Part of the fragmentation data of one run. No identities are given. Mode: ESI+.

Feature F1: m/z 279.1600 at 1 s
105.0419 (2%)
109.1006 (3%)
149.0235 (100%)
156.9478 (4%)
164.9241 (3%)
180.8942 (3%)
201.0470 (3%)
220.8872 (3%)
229.9234 (10%)
239.9212 (6%)
249.9059 (3%)
260.8488 (3%)
260.8701 (2%)
261.2217 (3%)

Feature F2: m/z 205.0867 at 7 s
117.8704 (4%)
121.0901 (11%)
131.0393 (4%)
145.0238 (3%)
147.1496 (17%)
149.0996 (100%)
163.0010 (9%)
163.9240 (8%)
187.0641 (23%)
188.0328 (3%)

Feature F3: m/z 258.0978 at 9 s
80.9945 (6%)
135.1653 (9%)
167.2115 (6%)
186.1516 (7%)
187.0702 (7%)
198.2437 (6%)
202.1300 (8%)
214.1366 (11%)
215.1957 (14%)
217.1412 (25%)
226.0737 (31%)
230.9069 (25%)
240.2078 (100%)
241.0834 (50%)

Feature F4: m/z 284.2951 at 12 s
116.1279 (5%)
128.9577 (5%)
134.0032 (4%)
165.0500 (19%)
199.1351 (4%)
219.9957 (4%)
223.0598 (4%)
238.1143 (4%)
239.1396 (4%)
240.1480 (9%)
242.9970 (5%)
248.1889 (41%)
266.1911 (67%)
267.1237 (100%)

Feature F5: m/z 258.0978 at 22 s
95.1072 (41%)
112.0187 (23%)
123.0905 (13%)
143.1894 (20%)
159.1072 (21%)
172.0830 (21%)
200.0815 (16%)
201.0937 (17%)
216.0375 (59%)
217.0066 (19%)
230.9984 (18%)
239.1721 (31%)
240.0815 (100%)
241.1134 (63%)

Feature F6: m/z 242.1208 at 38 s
97.0673 (5%)
156.9795 (25%)
182.0318 (96%)
185.0022 (34%)
192.0816 (5%)
196.1767 (20%)
198.0877 (5%)
198.9092 (4%)
199.8864 (61%)
201.0032 (7%)
214.2250 (4%)
223.1012 (15%)
224.1756 (100%)
225.1580 (28%)

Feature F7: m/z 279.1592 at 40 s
95.0856 (3%)
149.0233 (100%)
156.9503 (3%)
158.9067 (2%)
179.0349 (2%)
180.8943 (4%)
218.9366 (2%)
220.8869 (3%)
220.9709 (3%)
229.9237 (6%)
239.9192 (6%)
260.8454 (2%)
260.8665 (3%)

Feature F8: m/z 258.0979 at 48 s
139.0147 (15%)
147.1886 (18%)
149.1434 (18%)
165.0106 (11%)
186.1136 (10%)
187.0788 (19%)
198.1469 (14%)
202.1320 (24%)
212.1118 (11%)
216.9032 (20%)
226.2721 (13%)
230.0977 (23%)
240.2451 (100%)
241.1547 (36%)

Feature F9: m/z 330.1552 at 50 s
186.1309 (30%)
211.0931 (92%)
220.9662 (17%)
244.9224 (73%)
247.9856 (35%)
253.9557 (18%)
257.1253 (20%)
258.0480 (21%)
270.1954 (35%)
272.1446 (24%)
294.1106 (16%)
298.0981 (15%)
312.1627 (47%)
313.0845 (100%)

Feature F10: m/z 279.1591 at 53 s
149.0233 (100%)
180.8941 (3%)
220.8887 (2%)
220.9711 (4%)
229.9234 (5%)
239.9220 (3%)
260.8644 (4%)

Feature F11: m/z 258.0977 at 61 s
119.0671 (10%)
155.9155 (20%)
166.0961 (11%)
198.0352 (24%)
200.1086 (35%)
201.0942 (15%)
213.1048 (20%)
215.1913 (41%)
216.1021 (72%)
216.9907 (39%)
223.2068 (36%)
234.8641 (15%)
240.2142 (60%)
240.9487 (100%)

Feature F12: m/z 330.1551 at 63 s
164.9761 (18%)
186.0620 (60%)
210.9837 (100%)
244.8895 (35%)
248.0434 (22%)
256.7908 (13%)
258.1134 (26%)
267.0006 (13%)
270.8539 (25%)
272.0804 (21%)
272.9757 (14%)
284.7141 (15%)
312.0363 (42%)
313.1001 (48%)

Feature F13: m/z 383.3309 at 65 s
157.1198 (5%)
247.2375 (6%)
257.2277 (3%)
284.9509 (16%)
299.0033 (3%)
301.0358 (5%)
323.1128 (8%)
324.9872 (5%)
339.0135 (6%)
340.9352 (4%)
347.0246 (3%)
365.1867 (36%)
366.0542 (4%)
383.3291 (100%)

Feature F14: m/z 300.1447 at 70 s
144.9968 (14%)
165.1037 (6%)
173.2010 (10%)
193.2327 (7%)
212.1927 (8%)
232.0186 (11%)
240.1323 (16%)
240.9798 (19%)
241.9728 (15%)
243.1665 (8%)
255.0538 (8%)
279.8117 (8%)
282.2911 (100%)
283.2580 (59%)

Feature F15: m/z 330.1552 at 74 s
128.9851 (19%)
145.0718 (52%)
186.1004 (70%)
207.0311 (19%)
210.9642 (100%)
244.9511 (57%)
247.9338 (25%)
270.0730 (21%)
271.1118 (24%)
272.1348 (69%)
272.8652 (17%)
286.1289 (19%)
312.1523 (66%)
312.8578 (88%)

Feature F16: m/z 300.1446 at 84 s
156.9557 (9%)
166.9688 (16%)
191.1736 (8%)
202.9435 (12%)
205.0875 (10%)
219.0209 (9%)
239.9080 (14%)
240.9717 (17%)
242.0469 (8%)
259.2277 (10%)
264.8442 (10%)
272.1187 (10%)
282.0448 (67%)
283.2038 (100%)

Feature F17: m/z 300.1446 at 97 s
169.0959 (13%)
200.2556 (16%)
201.1649 (15%)
227.2631 (19%)
240.0362 (45%)
241.0371 (90%)
241.9991 (81%)
244.2544 (21%)
255.1759 (28%)
260.0045 (20%)
265.1790 (20%)
274.9961 (19%)
280.9532 (34%)
283.2002 (100%)

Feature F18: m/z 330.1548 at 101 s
145.1407 (24%)
164.8875 (21%)
186.1743 (34%)
207.2117 (11%)
210.9493 (80%)
239.2851 (13%)
244.8275 (53%)
258.1532 (13%)
268.0197 (13%)
269.9151 (36%)
271.0773 (47%)
288.2725 (12%)
311.9641 (38%)
313.0852 (100%)

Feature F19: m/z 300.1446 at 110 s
157.0237 (6%)
181.1052 (6%)
212.1829 (25%)
214.8968 (11%)
222.2475 (17%)
226.0452 (8%)
240.0937 (17%)
240.9257 (42%)
242.1143 (20%)
243.0802 (5%)
255.2164 (14%)
263.0983 (5%)
282.1274 (85%)
283.0209 (100%)

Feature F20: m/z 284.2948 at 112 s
129.0388 (4%)
136.1312 (2%)
164.1650 (2%)
171.1467 (2%)
181.0505 (3%)
185.2177 (2%)
186.0533 (2%)
199.2171 (2%)
225.0736 (7%)
226.9908 (3%)
249.3075 (19%)
266.1446 (37%)
267.1074 (52%)
284.2984 (100%)

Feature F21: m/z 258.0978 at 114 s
129.0708 (7%)
154.1598 (6%)
162.2077 (6%)
176.1712 (5%)
200.0378 (7%)
201.1734 (14%)
201.9477 (6%)
212.9427 (6%)
216.9727 (13%)
223.1625 (7%)
234.8889 (8%)
239.1697 (16%)
240.2521 (70%)
241.1815 (100%)

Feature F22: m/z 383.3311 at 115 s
175.0875 (4%)
239.2746 (2%)
245.2528 (3%)
253.2280 (3%)
271.3365 (2%)
284.8915 (8%)
301.1673 (2%)
322.9031 (10%)
323.8584 (4%)
324.9606 (4%)
338.9463 (3%)
365.2397 (30%)
366.2385 (4%)
383.3343 (100%)

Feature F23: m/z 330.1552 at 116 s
165.0162 (21%)
186.0576 (46%)
207.0092 (17%)
211.0877 (64%)
245.0092 (58%)
252.2825 (17%)
253.9826 (35%)
258.2498 (33%)
270.0711 (17%)
272.0778 (37%)
284.2650 (17%)
285.1756 (19%)
312.0995 (43%)
313.0241 (100%)

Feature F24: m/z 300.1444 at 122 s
106.0918 (13%)
169.0892 (11%)
170.1129 (11%)
185.0841 (10%)
197.1214 (19%)
199.1119 (12%)
226.2314 (8%)
240.0671 (15%)
242.1058 (35%)
246.1315 (8%)
254.2299 (10%)
255.8221 (9%)
282.2233 (100%)
283.1135 (64%)

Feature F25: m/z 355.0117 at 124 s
238.9487 (6%)
247.0388 (18%)
265.0813 (4%)
266.0824 (3%)
267.0645 (3%)
281.2720 (3%)
292.9707 (41%)
294.9544 (61%)
308.9554 (100%)
309.9808 (21%)
310.9958 (24%)
336.9366 (56%)
337.6777 (2%)

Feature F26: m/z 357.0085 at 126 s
241.0390 (6%)
247.1116 (13%)
265.2603 (3%)
293.9158 (7%)
294.9821 (37%)
295.9455 (5%)
296.9427 (52%)
298.0626 (3%)
310.0318 (14%)
310.9853 (100%)
312.0393 (14%)
312.9771 (22%)
338.0569 (13%)
338.9487 (56%)

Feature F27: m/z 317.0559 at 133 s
214.2485 (2%)
255.1436 (3%)
256.2688 (4%)
257.1615 (4%)
259.1082 (3%)
271.0159 (100%)
285.2537 (5%)
287.3551 (3%)
288.1596 (4%)
289.0385 (45%)
298.2218 (14%)
299.0783 (77%)
300.1343 (7%)
301.1987 (5%)

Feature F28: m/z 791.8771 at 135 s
478.0313 (3%)
558.8779 (8%)
572.8990 (18%)
686.8128 (10%)
700.7805 (15%)
718.8398 (6%)
773.8968 (100%)
774.6386 (3%)

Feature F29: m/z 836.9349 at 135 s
372.9678 (27%)
386.9839 (15%)
413.9705 (33%)
444.9890 (34%)
456.8540 (15%)
485.8329 (14%)
527.8663 (45%)
531.8984 (48%)
541.8832 (31%)
545.9146 (24%)
558.8856 (99%)
572.9014 (100%)
645.9545 (21%)
773.8663 (17%)

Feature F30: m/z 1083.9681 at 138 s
256.9316 (9%)
293.0998 (100%)
794.0264 (28%)
899.8864 (3%)
914.5784 (71%)
941.7769 (12%)
985.9249 (5%)
1037.5492 (8%)

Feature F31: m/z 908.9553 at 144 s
116.0706 (11%)
372.9674 (18%)
413.9706 (22%)
444.9895 (29%)
456.8545 (13%)
485.8340 (13%)
527.8657 (35%)
531.8985 (45%)
541.8831 (26%)
545.9140 (19%)
558.8856 (88%)
572.9014 (100%)
645.9542 (19%)
773.8641 (17%)

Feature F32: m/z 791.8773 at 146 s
478.0458 (3%)
558.8738 (9%)
572.8746 (19%)
686.7775 (11%)
700.7905 (14%)
718.9229 (6%)
773.8554 (100%)

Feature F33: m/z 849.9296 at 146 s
538.0518 (7%)
635.4147 (13%)
721.3571 (11%)
790.8790 (8%)
791.9280 (100%)
813.9433 (10%)
820.5799 (23%)

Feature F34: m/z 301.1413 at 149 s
106.0651 (3%)
226.0749 (1%)
227.1184 (4%)
240.0883 (2%)
241.0972 (6%)
245.0792 (3%)
255.1128 (39%)
269.1378 (1%)
272.1474 (1%)
282.1343 (2%)
283.1077 (3%)
301.1446 (100%)

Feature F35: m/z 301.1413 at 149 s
245.1171 (15%)
255.1223 (61%)
257.1426 (42%)
269.1256 (13%)
283.1443 (100%)
284.1224 (13%)

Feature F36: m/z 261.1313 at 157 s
135.1243 (5%)
144.9511 (6%)
150.1874 (6%)
157.0496 (7%)
179.1620 (61%)
199.2302 (6%)
201.1848 (15%)
203.0542 (4%)
216.1102 (4%)
228.0940 (6%)
229.1117 (19%)
243.1884 (48%)
244.1667 (12%)
261.1295 (100%)

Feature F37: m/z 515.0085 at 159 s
104.9921 (33%)
186.9955 (100%)
268.9985 (49%)

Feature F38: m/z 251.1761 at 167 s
58.9724 (7%)
86.1126 (59%)
117.0737 (16%)
128.9732 (8%)
130.0913 (100%)
135.1469 (2%)
175.0986 (15%)
193.1073 (5%)
233.1204 (7%)

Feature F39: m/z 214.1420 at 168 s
71.9469 (6%)
81.0651 (8%)
134.9336 (7%)
151.1369 (9%)
155.1851 (3%)
157.1576 (3%)
158.0877 (49%)
170.0875 (5%)
179.1423 (19%)
182.1222 (11%)
190.8864 (5%)
195.1760 (8%)
196.1440 (32%)
197.1760 (100%)

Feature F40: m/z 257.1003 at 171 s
131.0680 (6%)
159.0828 (100%)

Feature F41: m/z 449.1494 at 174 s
128.9533 (8%)
260.9923 (15%)
328.8333 (7%)
337.0233 (57%)
393.0860 (100%)
449.1459 (26%)

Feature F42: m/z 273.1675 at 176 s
161.1731 (12%)
172.0030 (10%)
175.1591 (23%)
191.1606 (27%)
199.1997 (15%)
213.0569 (49%)
214.2374 (14%)
215.1037 (28%)
217.0717 (10%)
227.1299 (25%)
231.0480 (14%)
241.1477 (18%)
255.0832 (100%)
256.2047 (16%)

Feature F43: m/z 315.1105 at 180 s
85.0174 (12%)
153.1229 (7%)
187.0514 (15%)
243.2392 (19%)
254.2308 (4%)
255.1419 (100%)
256.2296 (18%)
258.2752 (3%)
269.2571 (7%)
283.0956 (34%)
287.1933 (12%)
297.1548 (42%)
298.2065 (11%)
300.1917 (5%)

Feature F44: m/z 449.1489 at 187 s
128.9535 (11%)
164.9216 (5%)
232.1406 (3%)
260.9929 (15%)
299.2574 (3%)
328.8337 (19%)
337.0235 (57%)
393.0859 (100%)
430.7928 (4%)

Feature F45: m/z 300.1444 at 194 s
180.9922 (7%)
211.1609 (5%)
219.2309 (11%)
227.9591 (6%)
237.1185 (5%)
239.9214 (18%)
241.0235 (22%)
254.0619 (7%)
256.1024 (6%)
259.2091 (5%)
271.2820 (6%)
282.1924 (25%)
283.0758 (100%)
287.2740 (5%)

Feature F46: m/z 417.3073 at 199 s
263.0773 (15%)
332.1763 (26%)
333.0206 (22%)
334.9236 (17%)
357.0020 (49%)
358.2423 (24%)
359.0079 (20%)
371.1376 (12%)
373.9277 (13%)
381.2209 (30%)
399.0036 (100%)
400.0344 (35%)
400.8297 (36%)
402.0634 (11%)

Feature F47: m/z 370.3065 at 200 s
135.1299 (33%)
161.0550 (34%)
202.8485 (40%)
243.2766 (44%)
257.2711 (32%)
259.2650 (33%)
284.8601 (39%)
287.2462 (36%)
310.0110 (32%)
311.0424 (46%)
324.8499 (37%)
334.2447 (100%)
352.1687 (94%)
353.2128 (61%)

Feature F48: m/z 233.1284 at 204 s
58.0406 (5%)
135.0605 (4%)
148.0918 (100%)
186.9739 (2%)
205.1202 (4%)
215.2468 (13%)

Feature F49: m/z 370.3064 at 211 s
161.1554 (17%)
203.1507 (21%)
243.2913 (19%)
257.3198 (13%)
260.2779 (15%)
273.0984 (18%)
284.9173 (19%)
287.3540 (17%)
288.1677 (20%)
306.6808 (13%)
312.2877 (17%)
334.2472 (100%)
352.2771 (25%)
353.1768 (37%)

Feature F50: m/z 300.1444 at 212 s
138.1069 (6%)
161.9702 (7%)
168.0116 (10%)
170.1714 (14%)
240.1852 (5%)
240.9485 (9%)
253.7876 (4%)
255.2192 (17%)
256.2676 (7%)
258.1422 (8%)
264.0836 (19%)
282.1898 (96%)
283.2239 (100%)
286.2379 (5%)

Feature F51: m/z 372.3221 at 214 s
90.0064 (17%)
128.9534 (94%)
129.1673 (20%)
186.0583 (60%)
187.1523 (18%)
244.1114 (15%)
260.8864 (20%)
286.8561 (17%)
334.2352 (100%)
336.2513 (29%)
343.0814 (48%)
347.9543 (17%)
358.1046 (58%)
372.3194 (28%)

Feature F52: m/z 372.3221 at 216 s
260.2350 (24%)
276.1710 (27%)
287.1301 (39%)
296.2357 (34%)
309.1698 (35%)
312.1226 (38%)
314.0753 (57%)
315.1148 (32%)
327.1971 (28%)
334.3454 (91%)
336.7856 (32%)
354.2986 (100%)
355.2639 (80%)
356.1733 (25%)

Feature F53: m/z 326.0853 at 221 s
158.1017 (4%)
168.1748 (10%)
211.1949 (6%)
266.2130 (12%)
267.1745 (6%)
280.1910 (6%)
281.0802 (8%)
290.2191 (24%)
291.1377 (8%)
293.2038 (5%)
294.1843 (5%)
307.2085 (52%)
308.1887 (100%)
309.2325 (21%)

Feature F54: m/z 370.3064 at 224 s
135.1703 (12%)
161.1276 (19%)
203.2057 (11%)
219.0887 (18%)
234.2801 (19%)
244.2943 (18%)
287.2404 (13%)
307.0221 (13%)
311.2062 (15%)
312.2355 (16%)
334.1774 (100%)
334.8053 (13%)
352.3226 (28%)
353.3525 (24%)

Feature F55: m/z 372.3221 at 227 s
115.0936 (24%)
128.9535 (71%)
183.2360 (15%)
186.0581 (80%)
246.2335 (18%)
287.1582 (22%)
319.3358 (19%)
334.2358 (100%)
372.3189 (37%)

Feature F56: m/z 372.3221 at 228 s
259.1866 (19%)
260.1920 (24%)
268.1382 (18%)
272.0971 (19%)
287.0494 (58%)
312.2816 (21%)
314.2104 (36%)
327.1973 (37%)
334.2117 (100%)
336.2243 (33%)
352.3469 (18%)
354.2092 (94%)
355.2188 (67%)
356.0687 (21%)

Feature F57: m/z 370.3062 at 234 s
147.1540 (8%)
149.1120 (10%)
161.1955 (14%)
203.0354 (9%)
243.2178 (11%)
257.1846 (8%)
258.2516 (10%)
284.9477 (10%)
311.1878 (11%)
312.0987 (11%)
332.3116 (12%)
334.2174 (100%)
352.0765 (32%)
353.2227 (11%)

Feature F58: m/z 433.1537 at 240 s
215.0722 (13%)
223.0369 (14%)
244.9571 (16%)
271.2460 (7%)
279.0924 (31%)
320.9924 (58%)
322.9052 (11%)
335.1780 (43%)
377.0892 (100%)
396.3769 (11%)
397.3042 (29%)
414.3660 (10%)
415.3003 (58%)
416.3243 (24%)

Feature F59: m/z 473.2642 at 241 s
353.2701 (19%)
357.1506 (15%)
409.2733 (13%)
412.3587 (15%)
413.1497 (19%)
414.3057 (17%)
415.2001 (41%)
427.4552 (16%)
437.1314 (70%)
437.9640 (24%)
446.7358 (13%)
454.3722 (25%)
455.2802 (100%)
456.0995 (19%)

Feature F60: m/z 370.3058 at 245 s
135.0837 (31%)
147.0944 (22%)
161.1878 (33%)
243.2949 (20%)
244.2491 (19%)
257.2662 (18%)
287.3560 (29%)
288.3108 (29%)
311.1950 (33%)
312.1607 (23%)
313.3094 (18%)
334.2831 (100%)
352.2329 (48%)
353.2509 (37%)

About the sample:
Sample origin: Homo sapiens
Preparation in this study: Modified Folch chloroform/methanol extraction of 25 µL plasma; reversed-phase CSH C18 LC with positive ESI on an LTQ Orbitrap Velos; Agilent 6560 IM-QTOF also used.
Method: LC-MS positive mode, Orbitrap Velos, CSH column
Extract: modified Folch chloroform/methanol
Material: plasma
Study: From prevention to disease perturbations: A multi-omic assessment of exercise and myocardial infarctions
